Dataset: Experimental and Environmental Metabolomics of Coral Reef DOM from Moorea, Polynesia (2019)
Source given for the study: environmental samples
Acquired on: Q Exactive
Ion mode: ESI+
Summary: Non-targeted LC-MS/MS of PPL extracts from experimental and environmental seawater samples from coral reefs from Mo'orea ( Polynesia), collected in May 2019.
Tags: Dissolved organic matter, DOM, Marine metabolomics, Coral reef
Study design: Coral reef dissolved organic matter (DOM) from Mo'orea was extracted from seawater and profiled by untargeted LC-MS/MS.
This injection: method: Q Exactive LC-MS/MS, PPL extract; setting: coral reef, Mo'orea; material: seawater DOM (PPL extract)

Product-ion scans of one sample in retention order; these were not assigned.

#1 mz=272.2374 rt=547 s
       m/z  intensité
---------------------
   85.1013        5.9
  102.0549        2.3
  104.0706       96.4
  211.2059        2.0
  272.2365      100.0

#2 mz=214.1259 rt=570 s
       m/z  intensité
---------------------
  102.0008      100.0
  214.1260       48.8

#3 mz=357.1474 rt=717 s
       m/z  intensité
---------------------
   91.0576        3.3
  121.8906        3.4
  357.1473      100.0
